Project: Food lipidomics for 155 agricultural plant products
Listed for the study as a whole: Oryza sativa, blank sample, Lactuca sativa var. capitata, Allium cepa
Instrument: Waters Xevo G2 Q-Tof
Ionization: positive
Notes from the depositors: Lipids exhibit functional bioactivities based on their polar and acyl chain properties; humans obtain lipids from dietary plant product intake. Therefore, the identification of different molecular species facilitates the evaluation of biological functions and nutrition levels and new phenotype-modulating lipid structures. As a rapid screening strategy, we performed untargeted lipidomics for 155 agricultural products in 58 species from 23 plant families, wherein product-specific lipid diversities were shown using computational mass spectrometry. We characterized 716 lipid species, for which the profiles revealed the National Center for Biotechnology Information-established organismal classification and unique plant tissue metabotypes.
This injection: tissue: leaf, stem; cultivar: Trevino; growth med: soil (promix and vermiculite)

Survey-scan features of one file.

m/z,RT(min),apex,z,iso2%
871.551,12.36,3.4e2,-,-
691.509,12.36,4.6e2,1,-
129.099,12.36,4.8e2,-,-
114.090,12.36,3.5e2,-,-
599.514,12.36,3.2e2,-,-
111.087,12.37,7.8e2,-,-
155.107,12.37,4.8e2,-,-
207.160,12.37,3.9e2,-,-
719.478,12.37,3.6e2,-,-
195.132,12.37,3.3e2,-,-
716.526,12.40,6.1e2,-,-
171.146,12.40,3.2e2,-,-
893.549,12.40,4.7e2,-,-
695.480,12.40,4.4e2,-,-
758.580,12.41,3.7e2,-,-
535.431,12.41,4.7e2,-,-
713.488,12.41,5.7e2,-,-
872.576,12.42,5.7e2,-,-
671.480,12.42,4.6e2,-,-
1278.367,12.42,4.4e2,-,-
536.439,12.42,3.3e2,-,-
129.104,12.42,7.0e2,-,-
279.155,12.42,5.2e2,-,-
111.095,12.42,3.5e2,-,-
784.593,12.42,3.3e2,-,-
188.960,12.44,8.3e2,-,-
695.465,12.44,7.7e2,-,-
183.149,12.44,3.6e2,-,-
118.087,12.44,3.7e2,-,-
167.034,12.45,5.3e2,-,-
715.500,12.45,5.4e2,-,-
712.493,12.46,9.4e2,-,-
169.134,12.46,6.1e2,-,-
111.092,12.46,4.6e2,-,-
190.954,12.47,6.4e2,-,-
392.290,12.47,4.4e2,-,-
717.451,12.47,3.9e2,-,-
128.106,12.48,3.3e2,-,-
713.475,12.48,4.3e2,-,-
688.492,12.49,8.5e2,1,-
575.501,12.49,3.8e2,-,-
125.107,12.50,3.4e2,-,-
118.090,12.50,3.1e2,-,-
719.462,12.50,4.3e2,-,-
893.551,12.51,4.4e2,-,-
392.298,12.51,3.8e2,-,-
279.154,12.51,3.2e2,-,-
872.587,12.51,3.5e2,-,-
690.497,12.52,9.6e2,-,-
716.519,12.53,6.1e2,-,-
188.949,12.53,5.1e2,-,-
170.151,12.53,6.1e2,-,-
371.303,12.54,4.4e2,-,-
871.578,12.55,6.4e2,-,-
149.930,12.56,1.4e3,-,-
712.504,12.56,8.0e2,-,-
129.104,12.56,4.5e2,-,-
695.456,12.56,6.3e2,-,-
697.478,12.56,3.3e2,-,-
125.105,12.57,7.5e2,-,-
688.475,12.57,3.3e2,-,-
758.559,12.58,3.9e2,-,-
713.497,12.58,6.3e2,-,-
695.467,12.58,4.5e2,-,-
183.149,12.58,3.6e2,-,-
690.497,12.59,1.3e3,-,-
118.091,12.59,7.5e2,-,-
391.288,12.60,1.2e3,-,-
871.567,12.60,7.6e2,-,-
169.132,12.60,5.9e2,-,-
691.518,12.60,4.2e2,-,-
147.932,12.60,9.4e2,-,-
719.448,12.60,4.6e2,-,-
190.959,12.61,7.6e2,-,-
155.119,12.61,5.7e2,-,-
111.089,12.61,4.2e2,-,-
717.439,12.61,3.6e2,-,-
690.520,12.62,1.3e3,-,-
241.201,12.62,3.2e2,-,-
872.590,12.63,3.6e2,-,-
149.018,12.63,3.5e2,-,-
207.170,12.63,4.3e2,-,-
130.052,12.63,3.1e2,-,-
697.469,12.63,4.2e2,-,-
188.959,12.64,9.1e2,-,-
688.491,12.64,8.5e2,-,-
695.459,12.64,5.3e2,-,-
190.955,12.64,1.4e3,-,-
691.506,12.64,5.9e2,-,-
129.100,12.64,5.1e2,-,-
717.458,12.64,3.6e2,-,-
118.087,12.65,5.9e2,-,-
241.209,12.65,4.4e2,-,-
871.579,12.66,3.5e2,-,-
719.469,12.66,4.7e2,-,-
715.511,12.66,7.1e2,-,-
577.507,12.66,3.2e2,-,-
716.521,12.67,6.3e2,-,-
710.489,12.67,4.1e2,-,-
695.466,12.68,5.9e2,-,-
171.151,12.68,5.5e2,-,-
674.467,12.69,3.8e2,-,-
697.466,12.69,3.5e2,-,-
128.104,12.69,3.9e2,-,-
599.510,12.69,3.8e2,-,-
139.121,12.69,3.5e2,-,-
241.201,12.69,3.4e2,-,-
695.457,12.70,8.5e2,-,-
188.955,12.70,5.7e2,-,-
719.461,12.70,5.8e2,-,-
696.472,12.71,3.4e2,-,-
575.508,12.71,4.8e2,-,-
111.092,12.71,4.1e2,-,-
696.458,12.71,3.7e2,-,-
190.961,12.72,9.7e2,-,-
713.501,12.72,7.2e2,-,-
688.504,12.72,6.9e2,-,-
716.533,12.72,3.6e2,-,-
710.475,12.74,7.9e2,-,-
170.130,12.74,9.2e2,-,-
114.092,12.74,5.0e2,-,-
718.538,12.74,4.4e2,-,-
691.509,12.76,1.4e3,-,-
573.486,12.76,3.6e2,-,-
688.489,12.77,1.0e3,1,-
695.478,12.77,4.6e2,-,-
692.501,12.77,5.3e2,-,-
169.135,12.78,5.1e2,-,-
188.951,12.79,4.2e2,-,-
717.517,12.80,3.6e2,-,-
689.496,12.80,3.6e2,-,-
169.130,12.80,5.1e2,-,-
715.507,12.81,7.4e2,-,-
713.491,12.82,6.7e2,-,-
599.488,12.82,3.9e2,-,-
716.507,12.82,7.9e2,-,-
391.289,12.83,4.0e2,-,-
673.466,12.83,3.2e2,-,-
149.932,12.84,9.0e2,-,-
710.483,12.84,3.6e2,-,-
188.960,12.85,8.4e2,-,-
689.502,12.86,4.1e2,-,-
692.511,12.86,4.7e2,-,-
696.457,12.86,4.6e2,-,-
118.087,12.87,7.0e2,-,-
695.452,12.87,5.4e2,-,-
149.024,12.87,4.0e2,-,-
575.507,12.87,4.5e2,-,-
188.955,12.88,6.5e2,-,-
717.516,12.88,4.8e2,-,-
697.485,12.88,4.6e2,-,-
391.282,12.88,4.1e2,-,-
129.101,12.89,4.0e2,-,-
205.079,12.90,3.6e2,-,-
171.150,12.90,3.4e2,-,-
188.958,12.91,6.8e2,-,-
715.509,12.91,4.9e2,-,-
1276.357,12.91,3.9e2,-,-
144.985,12.92,4.5e2,-,-
691.520,12.93,4.0e2,-,-
688.485,12.93,4.8e2,-,-
188.959,12.94,7.0e2,-,-
575.498,12.94,3.7e2,-,-
167.016,12.95,4.2e2,-,-
186.045,12.95,4.2e2,-,-
691.503,12.96,4.8e2,-,-
200.061,12.96,3.7e2,-,-
697.478,12.96,3.7e2,-,-
712.473,12.96,7.8e2,-,-
688.498,12.96,4.0e2,-,-
391.290,12.96,3.6e2,-,-
170.132,12.97,6.3e2,-,-
673.493,12.98,3.9e2,-,-
1281.400,12.98,3.9e2,-,-
186.043,12.99,4.9e2,-,-
200.063,13.00,4.2e2,-,-
129.104,13.00,3.1e2,-,-
690.494,13.00,8.5e2,-,-
198.159,13.00,3.6e2,-,-
715.503,13.03,3.8e2,1,-
167.014,13.04,3.7e2,-,-
1275.707,13.04,4.6e2,-,-
207.160,13.04,4.5e2,-,-
188.962,13.05,5.4e2,-,-
149.932,13.06,7.3e2,-,-
129.103,13.09,3.3e2,-,-
188.953,13.10,5.8e2,-,-
1276.374,13.10,5.4e2,-,-
118.084,13.10,4.9e2,-,-
118.087,13.10,5.4e2,-,-
710.480,13.10,4.6e2,-,-
190.955,13.10,4.0e2,-,-
715.494,13.12,3.3e2,-,-
188.959,13.15,8.6e2,-,-
170.124,13.15,5.3e2,-,-
712.484,13.15,3.1e2,-,-
149.928,13.16,7.6e2,-,-
118.089,13.16,3.7e2,-,-
690.528,13.18,3.2e2,-,-
146.981,13.18,1.1e3,-,-
